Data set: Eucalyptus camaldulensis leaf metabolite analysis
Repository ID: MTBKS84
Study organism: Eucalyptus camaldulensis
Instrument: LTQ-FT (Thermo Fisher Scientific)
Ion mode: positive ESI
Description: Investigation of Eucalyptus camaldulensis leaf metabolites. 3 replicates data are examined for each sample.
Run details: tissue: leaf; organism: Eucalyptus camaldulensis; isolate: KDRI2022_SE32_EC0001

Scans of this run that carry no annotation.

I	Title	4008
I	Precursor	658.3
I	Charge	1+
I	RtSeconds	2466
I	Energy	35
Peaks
275.1:0.04;
276.1:0.03;
347.2:0.02;
363.2:0.27;
364.3:0.41;
407.2:0.68;
408.2:1.00;
614.3:0.12

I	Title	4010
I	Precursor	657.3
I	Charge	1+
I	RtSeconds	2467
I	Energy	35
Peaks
275.2:0.04;
346.3:0.02;
363.2:0.38;
407.1:1.00;
613.3:0.03

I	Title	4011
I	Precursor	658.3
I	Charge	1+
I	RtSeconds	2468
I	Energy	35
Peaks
275.1:0.05;
276.2:0.03;
346.3:0.02;
347.3:0.02;
363.2:0.32;
364.3:0.42;
407.2:0.62;
408.1:1.00;
614.3:0.16

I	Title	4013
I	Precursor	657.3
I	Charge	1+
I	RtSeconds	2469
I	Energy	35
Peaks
275.2:0.04;
346.2:0.02;
363.3:0.38;
407.1:1.00;
613.3:0.03

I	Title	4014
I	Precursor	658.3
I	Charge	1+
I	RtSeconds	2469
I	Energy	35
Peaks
275.1:0.04;
276.1:0.04;
346.2:0.03;
347.2:0.03;
363.2:0.28;
364.3:0.37;
407.1:0.67;
408.1:1.00;
614.3:0.10

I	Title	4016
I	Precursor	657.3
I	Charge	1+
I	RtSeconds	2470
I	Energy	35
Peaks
275.2:0.04;
346.2:0.03;
363.3:0.39;
407.1:1.00;
613.3:0.03

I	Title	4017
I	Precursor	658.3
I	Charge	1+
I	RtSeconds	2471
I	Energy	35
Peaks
275.2:0.03;
276.2:0.03;
346.2:0.02;
347.2:0.02;
363.3:0.34;
364.4:0.41;
407.1:0.64;
408.1:1.00;
614.3:0.11

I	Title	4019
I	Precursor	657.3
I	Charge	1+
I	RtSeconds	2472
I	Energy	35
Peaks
275.2:0.04;
346.2:0.02;
363.2:0.37;
407.1:1.00;
613.3:0.03

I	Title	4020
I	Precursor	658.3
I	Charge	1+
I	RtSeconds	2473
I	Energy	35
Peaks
275.1:0.04;
276.2:0.03;
347.2:0.03;
363.2:0.30;
364.2:0.39;
407.1:0.65;
408.1:1.00;
614.4:0.10

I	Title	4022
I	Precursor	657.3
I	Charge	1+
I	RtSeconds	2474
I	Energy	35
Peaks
275.1:0.04;
346.2:0.02;
363.2:0.36;
407.1:1.00;
613.3:0.02

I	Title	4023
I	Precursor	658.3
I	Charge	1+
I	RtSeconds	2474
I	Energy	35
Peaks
275.1:0.04;
276.1:0.03;
346.2:0.02;
347.3:0.03;
363.2:0.30;
364.2:0.42;
407.2:0.62;
408.2:1.00;
614.3:0.14

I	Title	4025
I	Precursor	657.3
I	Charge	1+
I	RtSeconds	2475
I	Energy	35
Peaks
275.1:0.04;
346.2:0.02;
363.2:0.37;
407.1:1.00;
613.3:0.03

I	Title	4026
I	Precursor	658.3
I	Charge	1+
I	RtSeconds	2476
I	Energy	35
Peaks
275.2:0.05;
276.2:0.03;
346.2:0.02;
347.3:0.03;
363.2:0.30;
364.2:0.40;
407.2:0.67;
408.2:1.00;
614.4:0.08

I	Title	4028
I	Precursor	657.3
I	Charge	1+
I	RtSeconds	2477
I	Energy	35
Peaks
275.1:0.04;
346.3:0.02;
363.3:0.35;
407.1:1.00;
613.3:0.03

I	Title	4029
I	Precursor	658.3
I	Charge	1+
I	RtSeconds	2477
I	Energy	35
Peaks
275.1:0.04;
276.2:0.03;
347.3:0.03;
363.2:0.30;
364.3:0.40;
407.1:0.68;
408.1:1.00;
614.4:0.09

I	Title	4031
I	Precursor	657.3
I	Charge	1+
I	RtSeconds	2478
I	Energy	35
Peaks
275.1:0.04;
346.2:0.03;
363.2:0.36;
407.1:1.00;
613.3:0.03

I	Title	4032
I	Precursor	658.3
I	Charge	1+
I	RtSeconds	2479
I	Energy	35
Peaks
275.2:0.04;
276.3:0.03;
347.3:0.03;
363.2:0.29;
364.2:0.39;
407.1:0.67;
408.2:1.00;
614.3:0.08

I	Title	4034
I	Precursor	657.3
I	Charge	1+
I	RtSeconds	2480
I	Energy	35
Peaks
275.1:0.04;
346.3:0.03;
363.2:0.36;
407.1:1.00;
613.3:0.03

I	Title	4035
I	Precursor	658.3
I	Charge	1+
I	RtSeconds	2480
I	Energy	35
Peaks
275.1:0.04;
276.2:0.03;
346.3:0.03;
347.3:0.02;
363.2:0.30;
364.3:0.41;
407.1:0.66;
408.2:1.00;
614.3:0.11

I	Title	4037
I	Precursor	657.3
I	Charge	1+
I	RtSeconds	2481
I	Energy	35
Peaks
275.1:0.04;
346.2:0.03;
363.3:0.38;
407.1:1.00;
613.4:0.03

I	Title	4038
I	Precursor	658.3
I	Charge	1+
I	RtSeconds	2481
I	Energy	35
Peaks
275.2:0.05;
276.3:0.03;
346.2:0.02;
347.3:0.02;
363.2:0.30;
364.3:0.39;
407.1:0.65;
408.1:1.00;
614.3:0.08

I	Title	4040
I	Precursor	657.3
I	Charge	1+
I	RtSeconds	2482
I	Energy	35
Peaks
275.1:0.04;
346.2:0.03;
363.2:0.37;
407.2:1.00;
613.3:0.03

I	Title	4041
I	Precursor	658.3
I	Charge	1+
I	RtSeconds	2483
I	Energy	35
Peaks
275.2:0.05;
276.2:0.03;
346.2:0.02;
347.3:0.02;
363.2:0.31;
364.2:0.38;
407.1:0.67;
408.1:1.00;
614.4:0.08

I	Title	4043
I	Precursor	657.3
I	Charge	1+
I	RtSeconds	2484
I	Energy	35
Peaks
275.1:0.04;
346.2:0.02;
363.2:0.38;
407.1:1.00;
613.3:0.03

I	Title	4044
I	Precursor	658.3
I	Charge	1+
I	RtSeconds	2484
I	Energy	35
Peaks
275.1:0.04;
276.2:0.04;
347.2:0.03;
363.2:0.33;
364.2:0.43;
407.2:0.65;
408.2:1.00;
614.3:0.10

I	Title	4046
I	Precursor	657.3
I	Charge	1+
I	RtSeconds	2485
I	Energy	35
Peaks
275.2:0.04;
346.2:0.03;
363.3:0.37;
407.1:1.00;
613.4:0.03

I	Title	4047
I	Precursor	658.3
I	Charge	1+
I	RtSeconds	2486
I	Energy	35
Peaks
275.1:0.04;
276.2:0.03;
346.3:0.03;
347.2:0.03;
363.3:0.28;
364.3:0.40;
407.1:0.63;
408.1:1.00;
613.8:0.02;
614.4:0.06

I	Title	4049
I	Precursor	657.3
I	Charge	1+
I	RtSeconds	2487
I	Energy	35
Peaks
275.1:0.05;
346.2:0.03;
363.2:0.38;
407.1:1.00;
613.3:0.02

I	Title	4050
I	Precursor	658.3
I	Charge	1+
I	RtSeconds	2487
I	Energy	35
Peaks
275.1:0.05;
276.2:0.03;
347.3:0.02;
363.2:0.31;
364.2:0.43;
407.2:0.62;
408.1:1.00;
614.3:0.09

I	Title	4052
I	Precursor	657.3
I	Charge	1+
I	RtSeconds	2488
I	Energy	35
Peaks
275.2:0.04;
346.2:0.03;
363.2:0.41;
407.1:1.00;
613.3:0.03

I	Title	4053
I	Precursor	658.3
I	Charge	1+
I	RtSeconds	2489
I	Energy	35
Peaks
275.1:0.04;
276.2:0.04;
347.3:0.03;
363.2:0.32;
364.2:0.43;
407.1:0.65;
408.1:1.00;
614.3:0.09

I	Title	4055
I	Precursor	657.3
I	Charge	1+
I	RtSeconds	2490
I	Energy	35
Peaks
275.2:0.04;
346.2:0.03;
363.2:0.38;
407.1:1.00;
613.4:0.02

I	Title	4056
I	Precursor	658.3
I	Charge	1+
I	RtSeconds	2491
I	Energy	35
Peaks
275.1:0.04;
276.2:0.04;
346.3:0.02;
347.3:0.02;
363.2:0.28;
364.2:0.40;
407.1:0.66;
408.1:1.00;
614.3:0.07

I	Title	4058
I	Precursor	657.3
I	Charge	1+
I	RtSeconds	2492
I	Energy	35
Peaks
275.1:0.04;
346.3:0.03;
363.2:0.40;
407.1:1.00;
613.2:0.02

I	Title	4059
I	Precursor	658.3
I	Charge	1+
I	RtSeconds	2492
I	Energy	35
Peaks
275.1:0.04;
276.2:0.03;
347.2:0.02;
363.2:0.29;
364.2:0.40;
407.2:0.68;
408.2:1.00;
614.4:0.06

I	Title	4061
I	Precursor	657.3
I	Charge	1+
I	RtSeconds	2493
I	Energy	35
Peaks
275.1:0.04;
346.2:0.02;
363.2:0.38;
407.1:1.00;
613.3:0.03

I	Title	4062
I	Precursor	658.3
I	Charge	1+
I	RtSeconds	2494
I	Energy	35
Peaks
275.2:0.04;
276.2:0.03;
347.3:0.03;
363.2:0.35;
364.2:0.39;
407.1:0.67;
408.1:1.00;
614.3:0.10

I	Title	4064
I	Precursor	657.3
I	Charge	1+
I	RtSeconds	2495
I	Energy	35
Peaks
275.2:0.04;
346.2:0.03;
363.2:0.40;
407.2:1.00;
613.2:0.03

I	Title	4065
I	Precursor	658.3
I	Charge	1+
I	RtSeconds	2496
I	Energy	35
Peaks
275.1:0.04;
276.2:0.04;
346.1:0.03;
347.3:0.02;
363.2:0.32;
364.3:0.44;
407.1:0.65;
408.2:1.00;
614.3:0.14

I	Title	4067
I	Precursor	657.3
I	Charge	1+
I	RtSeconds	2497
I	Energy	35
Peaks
275.1:0.04;
346.2:0.02;
363.2:0.40;
407.1:1.00;
613.3:0.03
